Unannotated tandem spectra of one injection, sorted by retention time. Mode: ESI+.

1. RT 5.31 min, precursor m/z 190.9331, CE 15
53.0714 37
60.0507 22
61.9809 32
62.9611 21
83.9813 28
88.9679 78
95.0197 25
96.1193 35
97.9341 44
107.0319 37
107.0493 100
112.0793 25
115.9852 51
118.9487 38
124.1467 59
131.8544 76
132.9024 32
135.0466 74
136.0486 51
138.9602 24
148.8995 84
152.8990 26
164.0917 22
168.0582 46
168.8796 28
176.8796 75
177.8022 28
186.8674 28

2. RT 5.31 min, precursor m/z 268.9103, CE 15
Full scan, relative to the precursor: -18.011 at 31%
72.0705 88
72.9396 40
98.9510 44
111.0415 29
120.9526 27
128.9897 35
132.9064 96
144.9268 29
150.9156 100
157.8893 37
160.8840 33
164.9242 35
166.9305 38
168.9243 33
173.9337 42
174.9056 31
178.9084 38
186.8554 46
191.8296 81
200.9475 48
201.8629 40
205.8876 37
211.8757 29
213.0706 44
214.0354 48
226.9206 44
231.8819 40

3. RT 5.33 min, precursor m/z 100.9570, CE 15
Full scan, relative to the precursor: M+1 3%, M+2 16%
97.4164 100

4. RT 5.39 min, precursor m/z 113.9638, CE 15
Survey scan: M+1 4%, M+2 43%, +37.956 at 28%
58.6634 100
92.5783 85

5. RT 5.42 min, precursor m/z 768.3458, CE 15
150.0657 17
228.0492 44
228.1152 12
251.1028 17
251.9460 12
314.1256 18
359.4164 30
376.8288 17
401.1624 31
402.7211 14
415.2158 12
430.8515 15
496.2415 18
574.1237 12
582.9090 12
604.1924 16
611.2666 22
618.5858 12
629.2830 22
631.0084 13
631.5382 24
636.3252 17
638.1919 14
638.6391 26
639.3305 16
644.6837 19
649.6372 16
674.8463 12
683.1874 24
687.3354 100
693.5570 12
700.5410 18
710.5960 16
724.8580 14
726.1845 18
766.2847 45

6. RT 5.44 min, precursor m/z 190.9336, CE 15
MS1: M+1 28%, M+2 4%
61.0568 82
72.9368 19
82.0674 28
84.9370 19
85.0466 20
90.9190 18
105.9632 35
107.0849 16
112.0863 18
125.1168 25
126.8355 23
131.0750 19
132.9061 16
134.8825 45
135.0399 46
135.0467 100
137.9760 18
139.8839 41
145.9234 33
149.1646 40
152.9007 18
154.8711 19
161.0847 22
171.1174 22
175.7969 39
186.7912 49
188.1698 18
188.8853 48

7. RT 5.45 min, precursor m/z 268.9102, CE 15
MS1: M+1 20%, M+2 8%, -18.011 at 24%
97.9692 70
130.0505 77
132.9047 47
133.9039 43
148.9214 66
155.8553 43
166.0600 34
166.9319 32
167.8606 40
169.8714 47
169.9096 30
173.1325 70
186.8853 49
188.0576 43
190.9467 87
191.9294 36
193.9300 34
194.9051 53
194.9138 100
200.1730 68
201.7651 40
212.8826 51
225.1233 53

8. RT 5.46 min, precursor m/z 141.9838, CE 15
59.9311 74
91.0521 100
100.9582 44
102.0137 87

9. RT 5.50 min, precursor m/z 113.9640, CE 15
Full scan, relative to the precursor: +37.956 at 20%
50.0490 92
51.0222 33
60.9715 100
61.9369 29
63.0626 45
66.9762 59
68.0590 65
71.8851 63
84.1179 43
92.0638 41
93.1217 38
95.0359 34
97.8906 53
102.9728 53

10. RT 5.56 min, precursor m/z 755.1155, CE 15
87.0546 39
127.1483 63
132.0770 45
144.0818 45
157.1057 45
176.1158 55
221.0776 94
222.1067 94
234.0993 100
267.2461 49
270.1120 61
301.7909 61
324.1507 37
333.8878 73
344.1519 86
413.1898 39
431.1694 75
450.7337 37
454.2327 41
504.7825 47
543.7816 47
547.6992 86
564.3080 65
567.6671 39
568.7966 43
586.2549 39
591.6318 45
596.2971 45
596.6137 43
685.8440 43
695.5997 88
709.0248 39
712.3995 51
718.6451 37
729.3802 43
729.7285 53

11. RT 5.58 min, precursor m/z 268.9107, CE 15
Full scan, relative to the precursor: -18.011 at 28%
56.0615 78
64.9245 45
76.0769 78
83.8880 75
83.9168 53
102.9552 90
112.9869 47
129.0684 59
135.9067 47
140.8704 80
140.8898 65
149.8578 71
149.9049 88
152.9120 51
159.8531 61
165.9698 65
167.1143 41
167.9183 61
172.8673 41
173.8771 61
174.9272 41
175.1606 41
181.0497 53
194.8403 88
198.8979 71
199.8318 43
200.7609 53
208.9050 45
210.1162 43
216.9413 49
222.0508 65
232.1421 100
235.0797 69
245.1519 73
260.9132 65
262.2682 55

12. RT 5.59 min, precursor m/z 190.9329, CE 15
72.9366 62
107.0492 78
108.0513 30
122.9690 52
132.9047 46
135.0450 100
174.0914 62

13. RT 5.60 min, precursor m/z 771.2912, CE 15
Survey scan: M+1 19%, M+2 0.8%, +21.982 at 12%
84.0804 32
91.0581 100
97.8690 30
136.0780 41
214.1919 28
217.0964 34
245.0799 38
272.1208 28
281.1735 28
290.2791 34
314.1353 56
347.0955 45
367.0093 48
385.1738 35
391.1329 79
401.1549 35
412.7046 28
467.3640 28
509.1543 35
525.1424 38
529.2599 39
532.6685 32
552.2106 30
570.5839 44
575.3464 93
576.1909 28
604.8693 39
619.7682 49
621.6238 39
629.2681 55
647.2884 34
665.6512 30
672.4500 42
674.8213 38
679.3766 34
711.9003 31

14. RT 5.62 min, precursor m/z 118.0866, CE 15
91.0557 100

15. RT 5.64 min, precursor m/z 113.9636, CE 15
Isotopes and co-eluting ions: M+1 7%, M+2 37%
56.0329 33
58.0336 50
68.9046 26
75.0125 37
75.0908 63
95.1124 43
97.9730 78
103.9232 100
106.9255 37
111.9900 44

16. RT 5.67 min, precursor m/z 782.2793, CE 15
110.0729 24
115.0872 27
138.0895 45
185.1118 29
239.1770 26
284.0863 42
328.1554 24
329.1874 33
340.1581 26
406.1441 32
423.1449 21
425.1690 28
449.1914 26
458.3724 41
488.2378 30
497.1363 35
504.8506 26
515.1749 63
556.7702 25
600.4471 21
636.2841 22
645.1671 34
647.2856 21
651.2562 22
660.4232 23
665.8016 25
666.7812 39
712.5223 34
717.0317 42
732.8492 78
737.7630 22
748.2348 25
753.3755 24
766.7075 100
772.8946 51
773.0989 91

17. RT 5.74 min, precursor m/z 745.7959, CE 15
84.0826 6
136.0755 5
167.0925 4
350.2133 6
369.1357 4
369.1689 4
372.1723 6
557.2859 4
565.7290 4
568.6074 6
579.3135 4
583.9860 4
644.7444 4
650.8411 4
658.7962 5
661.3315 4
668.0951 4
669.1956 7
669.6026 4
670.8690 4
675.6279 7
683.8411 7
683.8727 5
693.8729 7
698.8632 5
701.8600 7
702.5558 7
722.9625 7
723.3784 12
723.8837 5
730.0123 4
731.8458 5
740.4560 4
742.1922 9
743.3633 5
745.7980 100

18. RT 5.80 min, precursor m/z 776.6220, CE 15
129.1021 37
164.1168 43
180.1127 37
220.1044 37
267.0509 35
318.8482 36
357.1944 52
430.2671 42
431.1227 36
590.6416 35
647.9745 58
657.3386 50
659.3467 72
661.9801 46
694.0862 64
697.9939 36
699.6900 44
703.9132 35
705.9910 39
719.2930 38
721.5845 37
721.7143 38
723.8428 33
727.6555 44
736.7687 35
736.8771 45
737.7073 49
743.1121 32
758.4138 76
760.1460 41
762.8829 49
772.3702 35
773.7802 46
774.3866 37
774.6013 58
776.6298 100

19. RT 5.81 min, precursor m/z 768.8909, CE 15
84.0811 53
110.0729 76
152.1092 47
155.1159 52
217.0834 38
227.1147 52
238.1392 47
326.1229 41
409.1812 44
423.6631 37
434.3217 37
523.2538 35
525.7992 40
527.1451 43
534.2529 40
575.5606 50
605.2637 39
629.2754 50
634.3212 46
651.6222 77
661.6241 94
673.0692 43
702.1230 41
718.3320 49
735.0048 52
735.1586 66
737.4004 100
738.7234 59
742.7183 42
749.8022 78
752.3669 38
759.8758 53
760.3145 39
764.3964 92
764.9060 44
768.8817 74

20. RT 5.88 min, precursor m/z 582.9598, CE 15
72.0798 42
84.0802 47
86.0976 65
95.0134 43
110.0727 45
120.0808 63
129.1043 57
130.0979 60
136.0756 100
139.0859 90
148.0745 53
157.1357 54
159.0908 40
178.0631 42
195.1300 38
200.1406 44
214.0896 38
226.1175 65
235.0851 49
235.1169 86
240.1389 47
269.1260 42
297.6767 74
420.8757 65
437.2353 43
473.9228 41
524.2860 40
527.0615 76
539.2332 39
545.8005 40
550.2865 40
551.2764 39
553.3244 45
558.5308 52
569.3200 42
581.2814 49

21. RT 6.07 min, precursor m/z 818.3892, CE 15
70.0653 44
72.0807 50
84.0809 33
120.0811 100
129.1026 62
136.0758 79
143.1177 30
159.0765 48
181.0591 30
187.0728 34
220.2327 27
226.1194 78
318.1660 73
378.1688 31
630.9859 27
684.9893 37
755.6882 51
756.0043 34
756.3463 41
779.6932 37
780.3621 28
796.7958 39
797.1917 29
798.0877 38
799.8975 31
804.8240 27
810.0615 29
812.7993 43
813.1656 38
813.1979 53
813.2178 33
813.8244 32
814.7526 31
814.9024 37
816.6107 72
816.8036 93

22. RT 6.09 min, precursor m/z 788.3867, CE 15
84.0444 17
84.0803 23
86.0957 42
110.0698 25
110.0737 20
120.0796 16
129.1023 55
215.1401 22
226.1189 24
682.5369 16
682.8843 19
683.0411 16
686.9713 20
738.4925 18
743.6823 17
744.7241 18
758.2343 23
758.9370 18
764.5394 29
765.2195 27
779.4014 24
780.2600 22
783.5131 23
783.6607 19
783.9965 25
784.8502 20
784.8866 17
785.6680 18
785.9578 18
786.6306 43
786.8447 34
786.8617 49
788.3788 41
788.3915 100

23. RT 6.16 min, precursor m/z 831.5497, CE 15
84.0450 53
84.0816 39
110.0720 100
120.0805 60
121.0852 34
130.0500 32
195.0764 31
376.9528 98
538.3945 29
551.6466 43
616.1982 33
695.8778 37
734.5953 31
742.8161 39
746.0486 47
772.1545 28
780.9033 28
781.2025 34
785.0590 34
786.9429 33
801.5353 30
805.9028 41
810.8751 58
812.8139 60
814.0867 60
814.4010 30
818.0973 29
818.8843 40
826.0498 43
826.3065 30
826.7335 31
827.0580 30
827.4250 41
827.8009 45
828.8963 35
831.5457 47

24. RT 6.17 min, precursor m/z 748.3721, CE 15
86.0989 27
110.0718 54
120.0803 56
129.1018 50
390.7361 42
397.9745 29
405.7160 32
534.2896 27
547.8055 29
621.3734 43
629.3240 29
648.3171 32
653.3412 61
659.0921 29
662.5283 43
662.8732 42
668.8392 27
678.0000 32
681.8611 87
692.3411 41
695.6602 45
720.3729 26
723.3721 49
725.8607 30
727.0625 27
730.2383 45
731.3882 39
735.1450 35
739.4017 43
742.7819 35
743.9905 56
744.3660 51
745.7547 28
745.9568 100
746.1143 37
746.8608 45

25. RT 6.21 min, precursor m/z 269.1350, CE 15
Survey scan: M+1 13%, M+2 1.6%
50.0347 40
56.8986 56
57.0705 51
60.9578 56
62.9370 43
63.9141 100
64.9906 36
72.9141 41
73.9874 39
76.0182 38
82.0454 46
85.1055 52
87.9733 67
93.8707 60
94.0307 46
97.0628 47
100.0058 56
104.9294 49
106.9075 46
108.9988 41
110.0040 64
111.0423 40
113.9055 85
114.8897 46
115.9168 48
120.9190 44
121.8341 66
133.9582 38
135.0034 38
143.8483 45
146.9626 45
149.8154 45
170.1185 71
207.1837 82
209.0730 49
213.7699 37

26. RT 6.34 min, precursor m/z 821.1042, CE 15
50.0035 49
54.9301 49
57.0757 49
58.0789 48
58.9509 51
60.0175 61
60.9368 47
70.9818 71
73.9227 64
74.0127 75
82.0930 57
84.0809 54
84.8840 66
87.8871 60
88.0525 48
93.8585 61
99.0376 59
99.0510 79
104.8551 64
106.0400 51
110.0708 100
115.9444 69
116.1423 58
118.8603 66
129.1021 90
142.1225 52
146.9248 67
152.8308 69
157.0364 52
163.8939 52
164.0642 70
168.2157 66
193.2261 67
241.1751 83
257.0359 69
630.5387 61

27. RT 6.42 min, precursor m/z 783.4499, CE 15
50.0056 69
52.9063 83
56.0238 51
66.9172 87
67.9569 96
68.9943 68
72.9004 93
80.9307 95
82.0722 65
83.9687 52
84.9039 90
87.0447 54
94.9933 56
101.0930 71
103.9364 58
105.8752 100
107.9955 50
110.0705 64
111.1504 74
113.1318 52
120.0811 62
123.0038 80
134.1438 58
140.9522 63
141.0487 51
153.9472 57
160.1836 84
169.1723 72
176.1037 78
186.1927 61
204.1149 82
214.2390 85
241.2814 50
246.2158 57
274.0883 61
276.0203 61

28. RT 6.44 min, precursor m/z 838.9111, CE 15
84.0808 82
86.0965 38
110.0707 93
115.0862 31
120.0811 100
129.1025 87
136.0769 40
159.0917 41
220.1084 30
243.2300 41
284.1240 29
389.9122 36
662.3512 31
675.7378 53
715.7575 31
718.3538 31
736.7116 29
744.3713 40
748.4207 31
749.1755 32
753.9205 42
771.3906 32
772.8131 34
778.9207 41
782.5565 29
803.3602 34
813.0868 29
823.2051 29
830.9651 31
831.6987 57
833.1049 35
834.2017 48
834.2407 46
834.8712 48
835.2826 58
837.2032 40

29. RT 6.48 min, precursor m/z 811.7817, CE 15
51.9612 45
51.9831 51
53.9632 81
64.9826 69
68.9482 54
69.0111 96
75.0337 45
76.0499 71
77.9193 87
79.9000 82
81.9241 57
87.0721 44
92.0584 62
96.9042 93
102.0622 49
104.1348 54
107.0340 56
108.9974 68
110.0716 67
111.0955 56
120.0814 79
131.1670 77
132.8677 81
141.0839 60
146.8219 46
175.8807 54
181.0558 74
187.1093 63
222.9910 57
324.3533 49
352.4050 48
360.7098 51
380.4037 72
387.2825 64
391.4086 49
448.1791 100

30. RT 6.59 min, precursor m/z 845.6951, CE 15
70.0662 48
84.0815 89
86.0960 75
110.0712 64
120.0796 87
129.1033 85
136.0770 54
194.1283 38
241.1298 45
402.7088 39
432.7272 38
637.5983 48
689.4565 37
694.2451 58
708.7255 57
761.1193 63
784.3135 68
785.0549 50
785.5268 48
786.6482 72
795.1320 46
796.7435 48
806.1486 100
809.2325 64
810.8431 64
814.9393 45
818.8264 39
819.7585 49
824.2009 88
830.6023 67
832.2829 50
836.3379 94
838.3371 38
839.1343 43
841.2952 49
842.3874 46

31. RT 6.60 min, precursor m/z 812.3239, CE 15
70.0647 72
84.0811 40
86.0965 30
110.0696 44
110.0740 50
120.0796 62
129.1021 70
136.0755 33
141.1032 29
207.1086 30
209.0915 34
258.1471 31
325.1493 32
426.2311 28
462.2459 29
554.3363 28
601.5381 29
621.0068 75
628.0168 46
636.0165 44
648.3905 100
651.0836 31
685.5707 36
714.9160 49
718.0532 35
739.6616 31
745.2549 42
745.3799 66
748.0102 49
748.3768 36
752.7013 42
777.9575 33
778.3879 73
785.7474 54
786.4153 45
788.9930 30

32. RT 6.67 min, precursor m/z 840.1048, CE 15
70.0649 44
84.0808 81
86.0959 55
110.0721 37
120.0811 43
129.1019 65
159.0917 36
716.0076 35
740.9024 65
758.5939 35
772.3419 33
777.2486 40
782.4058 38
798.4538 34
802.4764 52
803.4801 44
803.5770 44
811.1191 34
815.3997 41
817.6272 53
820.9617 34
822.1691 60
822.1951 75
822.8477 68
824.3649 100
825.0057 53
825.0748 33
828.9500 56
829.9522 43
832.0391 34
834.5640 60
834.7868 33
835.7401 39
837.5453 36
837.7075 47
838.2983 36

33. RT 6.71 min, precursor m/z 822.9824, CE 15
61.0202 91
65.9749 43
67.8836 45
81.9109 75
84.0441 49
84.0810 77
86.0961 79
87.1022 66
90.9634 78
102.0551 46
107.8670 55
110.0710 60
112.1497 56
120.0803 63
129.1020 92
143.8313 44
148.8479 52
174.9980 100
226.1177 63
268.8891 59
270.0813 49
327.3912 66
613.0001 53
771.7807 49
780.6412 42
784.9921 42
787.3753 43
795.4263 57
797.9614 61
798.8773 58
805.1432 52
808.9763 51
811.8771 59
814.1707 50
819.4306 54
819.8483 42

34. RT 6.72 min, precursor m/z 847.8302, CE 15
84.0444 45
84.0811 86
86.0966 78
129.1021 100
136.0755 56
159.0909 54
181.0601 30
783.5681 34
806.0042 32
809.3337 31
810.2570 38
812.0002 38
812.0442 37
814.8065 32
816.3588 52
818.4965 37
819.0018 38
820.6943 36
827.3576 43
827.5618 48
828.1531 30
829.3105 40
833.3762 45
834.3581 40
835.8529 30
836.4210 52
836.7229 32
836.7905 41
836.8377 33
836.8782 36
838.1619 36
838.9667 35
839.7626 43
840.3693 35
840.7324 58
846.2969 53

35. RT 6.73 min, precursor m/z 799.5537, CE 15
70.0642 42
84.0441 74
84.0806 64
86.0969 91
110.0725 50
120.0799 41
129.1012 79
136.0764 75
159.0914 52
201.1225 43
701.0935 41
727.3999 44
745.5974 68
748.1680 40
748.2993 41
751.6881 63
753.4752 45
757.5204 59
761.6471 50
765.3552 41
765.8144 50
772.8181 54
776.0063 54
776.6024 40
777.3246 57
778.1874 74
778.2635 56
780.5594 55
787.1109 48
787.1571 57
787.7214 78
794.1209 58
796.3284 44
796.6160 58
796.7334 42
797.4800 100

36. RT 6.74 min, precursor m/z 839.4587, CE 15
84.0815 47
129.1019 73
707.1000 47
734.4004 63
737.2997 47
752.8394 45
768.2151 50
783.8162 40
788.3309 54
788.9241 57
789.5388 61
794.8422 72
797.3553 64
799.0176 45
799.5487 52
800.2784 81
801.8799 45
802.4293 40
803.9346 44
804.6677 40
806.9136 55
809.9388 100
813.7714 42
819.3134 39
823.0128 69
823.5836 52
827.5376 52
829.0094 73
830.2748 42
831.2576 59
831.2812 51
832.4315 41
833.6418 54
833.8428 76
833.9359 49
837.2345 45

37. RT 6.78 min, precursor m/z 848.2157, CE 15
50.0555 73
59.9635 52
61.9883 85
62.0108 43
79.0640 100
84.0810 52
91.9415 91
92.9277 35
119.0884 34
120.0802 49
129.1028 61
131.1095 45
148.9684 57
219.2172 36
271.2229 42
354.1873 55
762.8469 40
783.0106 51
786.3436 36
786.8255 54
793.7058 51
794.0008 38
800.2271 36
800.5469 34
822.0419 53
823.1489 45
823.5376 38
830.9300 45
832.9072 36
834.1648 36
835.9756 33
839.0751 55
842.7964 99
843.3066 41
843.9147 77
844.9982 37

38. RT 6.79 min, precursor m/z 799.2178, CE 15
84.0445 56
84.0810 53
86.0965 91
120.0803 67
129.1017 100
516.5928 31
701.3872 34
702.4584 54
703.9318 75
707.5098 49
710.3496 33
712.2255 56
714.4645 62
723.3691 38
725.4360 47
725.8530 32
731.7750 98
734.5894 45
738.8575 38
741.6362 34
744.9550 77
767.8452 74
772.2068 63
773.3130 41
775.0621 54
776.2742 58
778.8557 33
780.0601 84
780.1577 40
780.6047 62
785.1104 42
788.8294 54
790.0970 74
790.2012 52
795.9633 94
797.4306 34

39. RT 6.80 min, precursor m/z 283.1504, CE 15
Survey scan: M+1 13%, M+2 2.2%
66.9855 44
72.9363 49
80.0485 17
110.9865 24
119.0336 26
123.9987 27
133.0999 85
134.0955 50
137.8948 23
172.8651 44
172.9081 17
173.0721 35
174.8578 21
174.8650 22
186.0986 26
193.0791 17
197.9947 26
202.8551 50
209.8690 17
209.8799 18
212.0573 34
215.8146 17
215.8921 21
240.0976 23
248.9023 19
283.1512 100

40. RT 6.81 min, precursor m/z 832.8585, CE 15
84.0448 62
110.0711 64
129.1015 95
317.2035 51
619.9437 62
635.7991 54
664.7756 50
676.1276 71
682.0089 54
684.3813 65
705.6823 45
710.9874 59
726.9265 79
727.5728 66
729.4659 69
732.9633 56
736.8627 46
748.8885 49
769.2742 49
772.1412 59
773.4720 99
777.3247 56
782.9479 60
789.2855 66
796.7917 45
798.0198 49
803.0281 59
807.3547 46
807.6638 100
811.9061 46
813.0262 74
814.8552 46
816.3093 58
817.1176 75
819.7037 76
820.7944 52

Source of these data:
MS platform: Waters SYNAPT G2-S
